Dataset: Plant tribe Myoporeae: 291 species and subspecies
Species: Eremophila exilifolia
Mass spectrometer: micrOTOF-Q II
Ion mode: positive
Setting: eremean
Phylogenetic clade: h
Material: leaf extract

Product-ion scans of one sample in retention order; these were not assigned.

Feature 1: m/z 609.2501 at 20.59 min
top (over 50%): 591.2744; 592.2476; 592.3072
high (15 to 50%): 95.0853; 510.2881; 549.2527; 560.2783; 575.3929

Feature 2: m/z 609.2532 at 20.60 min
top (over 50%): 591.2626
high (15 to 50%): 531.2526; 592.2602
mid (4 to 15%): 432.4682; 569.5397; 593.2621

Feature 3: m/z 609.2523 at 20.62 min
top (over 50%): 591.2491
high (15 to 50%): 531.2389; 559.2184; 592.2635
mid (4 to 15%): 175.1129; 516.2636; 531.3884; 549.2192; 550.2568; 559.3174; 577.2768; 593.2894; 594.2773; 607.2411

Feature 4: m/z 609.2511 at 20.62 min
top (over 50%): 591.2648
high (15 to 50%): 531.2351; 592.2640
mid (4 to 15%): 130.0628; 515.2272; 521.2397; 540.4086; 549.2505; 550.2471; 551.2548; 551.3146; 559.2400; 560.2265; 584.1349; 593.2449; 594.2662; 607.2424

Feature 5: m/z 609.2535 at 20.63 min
top (over 50%): 591.2596
high (15 to 50%): 592.2640
mid (4 to 15%): 486.2368; 531.2375; 549.2480; 550.2563; 559.2291; 560.2441; 593.2615

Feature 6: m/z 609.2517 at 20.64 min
top (over 50%): 591.2610
high (15 to 50%): 531.2236; 592.2556
mid (4 to 15%): 532.2491; 549.2507; 549.2975; 550.2689; 559.2181; 560.2556; 593.2783

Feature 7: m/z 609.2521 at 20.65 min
top (over 50%): 591.2590
high (15 to 50%): 592.2585
mid (4 to 15%): 531.2358; 532.2347; 559.2448; 577.2510; 592.4443; 593.2635

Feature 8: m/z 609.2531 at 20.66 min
top (over 50%): 591.2586
high (15 to 50%): 531.2298; 592.2630
mid (4 to 15%): 532.2612; 549.2428; 551.2640; 559.2268; 560.2336

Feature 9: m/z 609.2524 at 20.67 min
top (over 50%): 591.2590; 592.2653
mid (4 to 15%): 531.2263; 549.2504; 550.2545; 559.2340; 560.2305; 593.2693

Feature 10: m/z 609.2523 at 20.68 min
top (over 50%): 591.2568
high (15 to 50%): 531.2410; 592.2561
mid (4 to 15%): 549.2510; 550.2425; 559.2316; 593.2632

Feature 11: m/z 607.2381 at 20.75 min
top (over 50%): 591.2733; 591.3497; 592.2532
high (15 to 50%): 506.3996; 531.2424; 547.2361; 548.2303

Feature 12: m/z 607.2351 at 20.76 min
top (over 50%): 591.2582
high (15 to 50%): 531.2289; 547.2194; 592.2855; 593.3357
mid (4 to 15%): 161.1178; 511.4431; 548.2593; 559.1942; 589.4759

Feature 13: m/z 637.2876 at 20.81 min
top (over 50%): 581.2429
high (15 to 50%): 581.3652; 582.2365
mid (4 to 15%): 338.1164; 393.0877; 525.1705; 583.2494

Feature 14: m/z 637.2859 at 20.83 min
top (over 50%): 581.2414
high (15 to 50%): 525.1645; 582.2457
mid (4 to 15%): 331.3355; 338.0488; 393.0819; 525.2588; 581.3607; 581.5132

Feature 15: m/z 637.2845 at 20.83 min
top (over 50%): 581.2452
high (15 to 50%): 582.2484; 582.3391
mid (4 to 15%): 295.1662; 393.0780; 449.1746; 525.1777; 583.2490

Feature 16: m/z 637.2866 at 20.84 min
top (over 50%): 581.2422
high (15 to 50%): 582.2553
mid (4 to 15%): 393.0921; 525.1904; 526.2010; 583.2494

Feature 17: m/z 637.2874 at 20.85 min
top (over 50%): 581.2377
high (15 to 50%): 582.2454; 582.3401
mid (4 to 15%): 289.1267; 331.1538; 393.1091; 509.6211; 525.1757; 583.2584

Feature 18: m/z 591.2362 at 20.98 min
top (over 50%): 498.3544; 531.3167; 546.9503; 580.2567

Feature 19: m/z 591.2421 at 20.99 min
top (over 50%): 85.0663; 161.1841; 285.1746; 313.2818

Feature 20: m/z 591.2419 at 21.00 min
top (over 50%): 83.0809; 85.0297; 484.4267

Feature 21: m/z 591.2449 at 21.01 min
top (over 50%): 97.0586; 445.3219

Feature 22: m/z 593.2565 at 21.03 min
top (over 50%): 591.2646
high (15 to 50%): 533.2563; 591.4091
mid (4 to 15%): 201.1537

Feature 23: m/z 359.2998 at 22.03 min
top (over 50%): 71.0843; 85.1012; 95.0847; 109.1002
high (15 to 50%): 67.0548; 69.0705; 81.0710; 83.0841; 97.0996; 111.1178; 123.1165; 267.2640; 341.3056
mid (4 to 15%): 57.0693; 72.0910; 85.0650; 98.1060; 99.1159; 113.1317; 137.1328; 286.2812; 342.3102

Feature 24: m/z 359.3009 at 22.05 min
top (over 50%): 71.0861; 85.1011; 95.0855; 109.1014
high (15 to 50%): 67.0553; 69.0702; 81.0693; 83.0857; 97.1018; 111.1155; 123.1160; 267.2713; 341.3105
mid (4 to 15%): 72.0882; 96.0868; 99.1174; 110.1039; 113.1334; 127.1442; 137.1301; 268.2764; 285.2865

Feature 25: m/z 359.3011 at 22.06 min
top (over 50%): 71.0848; 85.1007; 95.0854
high (15 to 50%): 67.0534; 81.0701; 83.0854; 97.1007; 109.1022; 111.1183; 123.1168; 267.2693
mid (4 to 15%): 69.0695; 96.0888; 99.1169; 110.1078; 113.1314; 127.1481; 137.1314; 151.1449; 268.2657; 285.2766; 341.3031

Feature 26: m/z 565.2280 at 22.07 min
top (over 50%): 81.0691; 387.2949; 405.2587; 419.1522; 503.2467; 507.2734; 509.3944

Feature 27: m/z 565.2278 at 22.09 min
top (over 50%): 206.0430; 503.2306
high (15 to 50%): 81.0696; 255.1579; 267.2629; 521.2503

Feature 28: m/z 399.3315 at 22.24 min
top (over 50%): 117.0544
mid (4 to 15%): 57.0309; 61.0292; 118.0572; 121.0990; 179.1331

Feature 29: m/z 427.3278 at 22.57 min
top (over 50%): 159.0642
mid (4 to 15%): 99.0455; 99.1324; 117.0555; 160.0687

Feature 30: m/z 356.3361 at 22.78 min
top (over 50%): 62.0600
high (15 to 50%): 71.0834; 81.0690; 85.1002; 338.3380; 339.3328
mid (4 to 15%): 67.0552; 69.0713; 69.0930; 83.0833; 95.0867; 99.1192; 109.0994

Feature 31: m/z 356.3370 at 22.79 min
top (over 50%): 62.0606
high (15 to 50%): 71.0851; 85.0991; 95.0850; 338.3423; 339.3306
mid (4 to 15%): 67.0537; 81.0712; 83.0859; 97.1012; 99.1174; 109.1001; 111.1148; 340.3388
low (up to 4%): 63.0644; 68.0617; 70.0716; 113.1427; 127.1453

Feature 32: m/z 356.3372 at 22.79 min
top (over 50%): 62.0596
high (15 to 50%): 71.0859; 85.1005; 95.0858; 338.3407; 339.3267
mid (4 to 15%): 63.0618; 67.0528; 81.0700; 83.0838; 97.1018; 99.1171; 109.0986; 111.1174; 340.3348
low (up to 4%): 69.0695

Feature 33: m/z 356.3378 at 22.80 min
top (over 50%): 62.0598
high (15 to 50%): 71.0860; 85.1009; 95.0865; 338.3368; 339.3263
mid (4 to 15%): 67.0551; 69.0684; 72.0879; 81.0716; 83.0857; 97.0989; 109.1005; 111.1150; 113.1292; 123.1148; 340.3269
low (up to 4%): 99.1138

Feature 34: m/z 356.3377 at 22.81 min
top (over 50%): 62.0599
high (15 to 50%): 71.0855; 85.1001; 95.0863; 338.3374; 339.3310
mid (4 to 15%): 63.0635; 67.0541; 69.0710; 81.0684; 83.0832; 97.1017; 99.1158; 109.0991; 137.1293; 340.3252
low (up to 4%): 72.0885; 123.1171

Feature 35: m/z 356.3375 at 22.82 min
top (over 50%): 62.0602
high (15 to 50%): 71.0856; 85.1003; 95.0843; 338.3363; 339.3291
mid (4 to 15%): 81.0699; 83.0864; 97.1009; 109.0996; 340.3303
low (up to 4%): 63.0630; 67.0546; 69.0704

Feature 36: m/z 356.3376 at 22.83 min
top (over 50%): 62.0600
high (15 to 50%): 71.0848; 85.1002; 95.0847; 338.3395; 339.3290
mid (4 to 15%): 67.0534; 69.0699; 81.0691; 83.0842; 97.1007; 99.1171; 109.1012; 123.1143; 340.3281
low (up to 4%): 63.0643; 111.1154

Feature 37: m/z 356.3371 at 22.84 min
top (over 50%): 62.0603
high (15 to 50%): 71.0859; 85.1011; 95.0853; 338.3408; 339.3286
mid (4 to 15%): 63.0614; 67.0540; 69.0677; 81.0688; 83.0846; 97.1027; 99.1166; 109.1004; 111.1184; 340.3308

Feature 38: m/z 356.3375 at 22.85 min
top (over 50%): 62.0601
high (15 to 50%): 71.0851; 85.1013; 95.0855; 338.3391; 339.3279
mid (4 to 15%): 81.0696; 83.0843; 97.1016; 109.1006; 340.3272
low (up to 4%): 63.0628; 67.0552; 69.0702; 99.1168; 111.1170; 123.1161

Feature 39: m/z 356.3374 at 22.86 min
top (over 50%): 62.0599
high (15 to 50%): 71.0849; 85.1004; 95.0862; 338.3435; 339.3299
mid (4 to 15%): 67.0525; 69.0708; 81.0702; 83.0855; 97.1013; 109.1016; 123.1175; 340.3370
low (up to 4%): 99.1225

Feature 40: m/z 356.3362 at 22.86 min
top (over 50%): 62.0603
high (15 to 50%): 71.0853; 85.1000; 95.0868; 338.3397; 339.3271
mid (4 to 15%): 63.0627; 67.0536; 69.0700; 81.0691; 83.0836; 97.1006; 99.1159; 109.1018; 123.1154; 340.3319
low (up to 4%): 72.0865

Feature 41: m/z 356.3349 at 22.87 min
top (over 50%): 62.0601
high (15 to 50%): 71.0855; 85.0993; 95.0850; 338.3380; 339.3274
mid (4 to 15%): 81.0708; 83.0857; 97.1000; 109.0990; 111.1163; 123.1146; 340.3267
low (up to 4%): 63.0608; 67.0545; 69.0686; 99.1168; 137.1327

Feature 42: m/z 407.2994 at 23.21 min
top (over 50%): 179.1061
high (15 to 50%): 107.0869; 133.1000; 161.0952; 180.1111
mid (4 to 15%): 93.0689; 105.0634; 121.0611; 134.1022; 135.1155; 137.0594; 181.0725

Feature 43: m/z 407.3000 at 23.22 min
top (over 50%): 179.1046
high (15 to 50%): 107.0847; 133.1016; 135.1192; 161.0952
mid (4 to 15%): 93.0697; 121.0675; 162.0984; 180.1186; 197.1291

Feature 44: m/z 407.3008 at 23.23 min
top (over 50%): 179.1070
high (15 to 50%): 133.1016; 135.1156; 161.0958; 180.1079
mid (4 to 15%): 93.0695; 105.0668; 107.0838; 134.1027; 151.1104
low (up to 4%): 121.0734; 136.1198

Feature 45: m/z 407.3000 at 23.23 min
top (over 50%): 179.1052
high (15 to 50%): 107.0856; 133.0997; 161.0977; 180.1091
mid (4 to 15%): 91.0801; 93.0688; 121.0625; 134.1020; 135.1174; 151.1125; 162.1024; 197.1185
low (up to 4%): 105.0753; 137.0906

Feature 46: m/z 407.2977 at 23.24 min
top (over 50%): 179.1065
high (15 to 50%): 107.0830; 161.0956
mid (4 to 15%): 93.0696; 121.0598; 133.1008; 135.1153; 151.1095; 180.1108
low (up to 4%): 105.0697; 109.0613; 123.0419; 162.0934

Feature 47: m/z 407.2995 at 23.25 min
top (over 50%): 179.1057
high (15 to 50%): 161.0976
mid (4 to 15%): 93.0698; 107.0865; 121.0611; 133.1004; 135.1178; 180.1116
low (up to 4%): 91.0538; 105.0711; 136.1189; 197.1168

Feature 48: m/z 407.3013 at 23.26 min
top (over 50%): 179.1068
high (15 to 50%): 107.0851; 135.1153; 161.0958; 180.1074
mid (4 to 15%): 93.0706; 93.1113; 105.0691; 121.0654; 133.1007; 137.0900; 197.1443
low (up to 4%): 67.0568; 81.0699; 123.0469; 197.1094

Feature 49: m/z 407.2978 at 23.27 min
top (over 50%): 179.1048
high (15 to 50%): 107.0851; 133.1023; 135.1166; 161.0985; 180.1075
mid (4 to 15%): 91.0539; 93.0706; 95.0844; 119.0528; 121.0667; 125.0583; 137.0938; 162.2055; 181.1122; 197.1163; 229.2257
low (up to 4%): 134.1025; 162.0989

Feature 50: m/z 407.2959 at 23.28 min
top (over 50%): 179.1055
high (15 to 50%): 135.1147; 161.0969; 180.1076
mid (4 to 15%): 107.0949; 133.0976; 139.1142
low (up to 4%): 85.1000; 134.1033; 162.0993; 197.1222; 198.1131

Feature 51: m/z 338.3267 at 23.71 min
top (over 50%): 69.0701; 83.0853; 97.1009
high (15 to 50%): 71.0841; 81.0705; 85.1003; 86.0591; 93.0706; 95.0859; 97.0653; 100.0770; 109.1001; 111.0799; 111.1169; 114.0919; 121.1013; 125.0947; 128.1066; 135.1145; 149.1297
mid (4 to 15%): 107.0874; 139.1154

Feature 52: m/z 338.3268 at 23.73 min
top (over 50%): 69.0701; 83.0850; 97.1005
high (15 to 50%): 67.0547; 71.0847; 81.0700; 85.1005; 86.0588; 93.0699; 95.0857; 97.0669; 100.0763; 107.0842; 109.0981; 111.0812; 111.1157; 114.0932; 121.1010; 125.0953; 128.1057; 135.1155; 149.1324

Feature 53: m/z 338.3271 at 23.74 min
top (over 50%): 69.0703; 83.0858; 95.0860; 97.1018; 100.0738
high (15 to 50%): 67.0538; 71.0853; 81.0696; 85.1035; 93.0691; 97.0633; 107.0858; 109.1013; 111.0808; 111.1183; 114.0897; 121.1008; 123.1171; 125.0950; 128.1074; 135.1170; 149.1292

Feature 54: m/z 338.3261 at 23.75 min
top (over 50%): 69.0692; 83.0851
high (15 to 50%): 71.0866; 81.0684; 85.1007; 86.0592; 93.0696; 95.0856; 97.0652; 97.1012; 109.0992; 111.0786; 111.1171; 114.0917; 121.1018; 125.0964; 128.1074; 135.1182; 149.1323
mid (4 to 15%): 67.0540; 100.0782; 107.0864

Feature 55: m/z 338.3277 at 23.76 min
top (over 50%): 69.0690; 83.0851; 97.1012; 114.0908
high (15 to 50%): 67.0545; 71.0854; 81.0682; 85.1007; 86.0588; 93.0698; 95.0853; 97.0661; 100.0763; 109.1024; 111.0811; 111.1160; 121.1002; 123.1150; 125.1317; 128.1089; 135.1154; 139.1076

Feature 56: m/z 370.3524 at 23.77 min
top (over 50%): 62.0602
high (15 to 50%): 71.0869; 81.0688; 85.1035; 95.0870; 109.1005; 352.3438; 353.3483
mid (4 to 15%): 67.0677; 71.0512; 82.0696; 83.0834; 97.1016; 99.1145; 113.1313; 123.1140; 135.0855

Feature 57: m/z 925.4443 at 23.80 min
top (over 50%): 519.2698; 519.4724; 533.2734; 891.2961

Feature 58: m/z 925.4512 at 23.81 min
top (over 50%): 107.0864; 239.1240; 893.4461; 923.4427

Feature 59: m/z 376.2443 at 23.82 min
top (over 50%): 292.1951; 293.1970; 302.1876
high (15 to 50%): 84.0774; 159.0865; 209.1318

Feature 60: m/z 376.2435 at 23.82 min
top (over 50%): 293.1879; 302.1833
high (15 to 50%): 109.0940; 209.1300; 219.1949; 292.2011; 293.2810; 358.2442

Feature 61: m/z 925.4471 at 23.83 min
top (over 50%): 592.2819; 593.2536; 860.3995

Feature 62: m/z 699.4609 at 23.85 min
top (over 50%): 198.1873; 371.1977
high (15 to 50%): 300.0583; 562.6308

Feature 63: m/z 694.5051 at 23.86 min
top (over 50%): 349.1999
high (15 to 50%): 233.1168; 331.1896; 350.2076
mid (4 to 15%): 177.0986; 221.1184; 234.1212; 243.1350; 249.1098; 267.1297; 285.1857; 303.1904; 313.1844; 314.2025; 332.2052; 351.2050
low (up to 4%): 123.0641; 247.1449; 286.2190; 332.2800; 350.3339
